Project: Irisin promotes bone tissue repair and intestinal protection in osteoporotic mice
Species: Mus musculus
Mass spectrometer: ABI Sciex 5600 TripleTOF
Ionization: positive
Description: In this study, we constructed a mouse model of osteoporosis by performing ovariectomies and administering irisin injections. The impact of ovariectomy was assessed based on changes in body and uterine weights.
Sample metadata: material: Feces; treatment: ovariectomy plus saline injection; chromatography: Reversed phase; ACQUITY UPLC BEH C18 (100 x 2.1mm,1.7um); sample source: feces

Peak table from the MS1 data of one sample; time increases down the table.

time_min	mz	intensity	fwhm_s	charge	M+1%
4.16	545.380	4.2e6	7	1	36
4.16	423.286	1.8e6	10	-	-
4.16	333.206	1.7e6	9	-	-
4.16	334.295	1.0e6	3	-	-
4.16	179.070	8.8e5	12	-	-
4.17	498.289	8.9e6	5	1	27
4.17	516.299	6.3e6	4	1	28
4.17	320.295	6.1e6	5	1	22
4.17	480.278	6.0e6	4	1	29
4.17	462.268	3.3e6	5	1	32
4.17	301.212	1.9e6	7	-	-
4.17	533.326	1.7e6	5	-	-
4.17	361.238	9.9e5	7	-	-
4.17	316.158	9.1e5	3	-	-
4.18	345.218	3.0e6	4	-	-
4.18	244.227	1.1e6	4	-	-
4.19	213.612	1.2e6	4	-	-
4.19	401.161	1.2e6	6	-	-
4.19	440.195	9.0e5	8	-	-
4.21	329.232	7.4e6	4	1	22
4.21	401.280	3.1e6	10	1	37
4.21	369.226	2.1e6	5	-	-
4.21	615.234	1.8e6	4	1	36
4.21	215.164	1.4e6	8	-	-
4.21	369.264	1.3e6	6	-	-
4.21	222.120	1.1e6	6	-	-
4.22	511.338	7.2e6	6	1	29
4.22	229.144	3.6e6	13	-	-
4.22	169.086	2.7e6	6	-	-
4.22	287.185	2.6e6	6	-	-
4.22	269.175	2.2e6	7	-	-
4.22	427.267	2.1e6	6	-	-
4.22	407.204	2.0e6	4	-	-
4.22	422.311	1.5e6	9	-	-
4.22	442.280	1.3e6	4	-	-
4.22	199.133	1.1e6	8	-	-
4.22	307.238	9.4e5	7	-	-
4.22	442.317	9.3e5	10	-	-
4.23	273.217	4.1e6	5	-	-
4.23	204.087	2.2e6	6	-	-
4.23	515.369	1.1e6	5	-	-
4.24	207.065	3.6e6	42	1	13
4.24	481.364	1.4e6	6	-	-
4.24	398.310	9.3e5	6	-	-
4.24	503.299	9.0e5	21	-	-
4.25	271.060	5.6e6	6	1	17
4.25	234.222	3.5e6	6	1	15
4.25	420.274	2.9e6	10	1	26
4.25	99.532	2.6e6	92	-	-
4.25	375.322	2.0e6	6	-	-
4.25	339.232	1.4e6	4	-	-
4.25	274.183	1.4e6	5	-	-
4.25	537.288	1.1e6	8	-	-
4.25	521.396	1.1e6	3	-	-
4.25	340.194	9.3e5	3	-	-
4.26	334.238	4.0e6	4	1	17
4.26	309.160	3.9e6	4	1	19
4.26	375.253	1.5e6	6	-	-
4.26	357.243	1.0e6	6	-	-
4.27	498.325	4.8e6	4	1	32
4.27	111.039	3.4e6	81	-	-
4.29	209.081	8.9e6	7	1	11
4.29	177.055	7.7e6	13	1	10
4.29	525.354	4.1e6	6	1	31
4.29	370.259	4.1e6	8	-	-
4.29	365.317	3.6e6	3	-	-
4.29	123.044	1.9e6	10	-	-
4.29	357.279	1.7e6	8	-	-
4.29	508.363	1.6e6	4	-	-
4.29	377.235	1.2e6	11	-	-
4.29	359.188	1.2e6	4	-	-
4.29	317.150	1.1e6	10	-	-
4.29	412.305	1.1e6	6	-	-
4.29	423.324	1.0e6	17	-	-
4.29	412.234	8.7e5	5	-	-
4.30	315.253	4.2e6	5	1	20
4.30	331.081	1.6e6	5	-	-
4.30	426.296	1.5e6	7	-	-
4.30	352.248	1.1e6	9	-	-
4.30	183.138	1.0e6	19	-	-
4.30	273.148	9.0e5	14	-	-
4.31	318.279	3.7e6	4	1	24
4.31	110.522	1.3e6	58	-	-
4.31	538.338	1.0e6	5	-	-
4.31	355.247	9.9e5	9	-	-
4.32	359.327	2.8e6	4	-	-
4.32	165.127	2.2e6	17	-	-
4.32	504.262	2.1e6	5	-	-
4.32	428.301	1.9e6	4	-	-
4.32	382.155	1.7e6	5	-	-
4.32	424.305	1.1e6	6	-	-
4.33	372.262	8.5e6	10	-	-
4.33	361.285	8.2e6	6	1	19
4.33	244.191	2.5e6	4	-	-
4.33	226.180	2.3e6	5	-	-
4.33	339.171	2.2e6	5	-	-
4.33	409.308	1.9e6	12	1	25
4.33	379.169	1.1e6	6	-	-
4.33	415.139	1.1e6	7	-	-
4.33	397.128	1.1e6	7	-	-
4.33	461.289	9.5e5	8	-	-
4.35	299.128	2.9e6	6	1	22
4.35	250.217	1.1e6	6	-	-
4.35	264.143	9.8e5	6	-	-
4.35	144.138	9.3e5	7	-	-
4.35	469.353	8.8e5	4	-	-
4.36	416.247	4.2e6	16	1	25
4.36	607.312	4.1e6	9	1	41
4.36	143.107	1.9e6	219	-	-
4.36	205.614	1.1e6	6	-	-
4.36	278.219	8.8e5	20	-	-
4.37	250.112	4.2e6	6	-	-
4.37	313.237	2.5e6	10	-	-
4.37	348.274	2.3e6	9	-	-
4.37	353.232	1.9e6	14	-	-
4.37	543.365	1.5e6	15	1	41
4.37	895.524	1.3e6	12	1	57
4.37	797.556	1.0e6	4	-	-
4.38	435.322	2.7e6	6	1	26
4.38	879.528	2.0e6	6	1	47
4.38	781.561	1.8e6	5	-	-
4.38	506.278	1.5e6	12	-	-
4.38	994.521	1.2e6	6	1	48
4.38	401.254	1.2e6	9	-	-
4.38	323.185	1.2e6	28	-	-
4.38	196.141	9.6e5	9	-	-
4.38	358.222	9.4e5	7	-	-
4.39	425.290	4.1e6	6	-	-
4.39	977.496	2.1e6	6	1	48
4.39	383.243	9.5e5	6	-	-
4.40	325.201	3.5e6	8	1	18
4.40	267.159	2.8e6	6	-	-
4.40	368.291	1.6e6	9	-	-
4.40	379.212	1.0e6	7	-	-
4.42	307.144	6.4e6	6	1	22
4.42	249.185	5.8e6	6	1	17
4.42	267.195	5.2e6	5	1	17
4.42	323.258	2.2e6	10	-	-
4.42	285.206	1.9e6	6	-	-
4.42	147.044	1.1e6	8	-	-
4.42	382.258	9.2e5	5	-	-
4.43	249.148	2.3e6	8	-	-
4.43	337.238	2.1e6	30	-	-
4.43	231.138	2.0e6	6	-	-
4.43	234.112	1.9e6	4	-	-
4.43	414.231	1.8e6	9	1	44
4.43	203.143	1.4e6	9	-	-
4.43	501.288	1.2e6	4	-	-
4.43	336.253	1.2e6	16	-	-
4.43	439.269	1.1e6	3	-	-
4.44	293.650	3.8e6	10	-	-
4.44	163.039	3.1e6	51	-	-
4.44	487.305	2.8e6	10	1	40
4.44	899.543	2.1e6	9	-	-
4.44	414.321	2.1e6	9	-	-
4.44	444.296	1.9e6	10	1	45
4.44	469.295	1.9e6	15	-	-
4.44	277.675	1.8e6	18	2	56
4.44	331.227	1.4e6	10	-	-
4.44	401.337	9.8e5	3	-	-
4.45	351.123	1.5e6	9	-	-
4.46	498.289	2.0e6	7	-	-
4.46	426.284	9.6e5	9	-	-
4.47	898.542	6.3e6	9	-	-
4.47	397.309	4.0e6	12	1	30
4.47	95.086	3.9e6	10	-	-
4.47	335.222	1.7e6	42	-	-
4.47	191.143	1.6e6	37	-	-
4.47	334.216	1.4e6	4	-	-
4.47	593.334	1.3e6	12	-	-
4.47	833.577	1.2e6	9	-	-
4.47	703.333	1.2e6	7	-	-
4.47	403.248	1.0e6	29	-	-
4.47	474.330	9.7e5	12	-	-
4.47	469.796	9.6e5	5	-	-
4.48	437.301	9.1e6	6	1	22
4.48	466.316	8.2e6	4	1	31
4.48	313.216	7.2e6	5	1	25
4.48	105.070	6.2e6	20	-	-
4.48	91.055	6.2e6	27	-	-
4.48	345.278	5.1e6	5	1	23
4.48	119.086	5.1e6	27	-	-
4.48	149.132	5.1e6	13	-	-
4.48	161.132	4.9e6	10	-	-
4.48	591.317	4.7e6	14	1	41
4.48	145.101	4.5e6	18	-	-
4.48	133.101	4.3e6	18	-	-
4.48	147.117	4.1e6	12	-	-
4.48	319.242	3.5e6	5	1	35
4.48	131.085	3.5e6	18	-	-
4.48	173.132	3.4e6	11	-	-
4.48	213.148	3.1e6	13	-	-
4.48	409.295	3.0e6	4	-	-
4.48	90.842	2.9e6	6	-	-
4.48	93.070	2.8e6	18	-	-
4.48	117.070	2.5e6	18	-	-
4.48	223.169	2.3e6	10	-	-
4.48	273.185	2.3e6	6	-	-
4.48	327.268	2.3e6	5	-	-
4.48	129.070	2.1e6	19	-	-
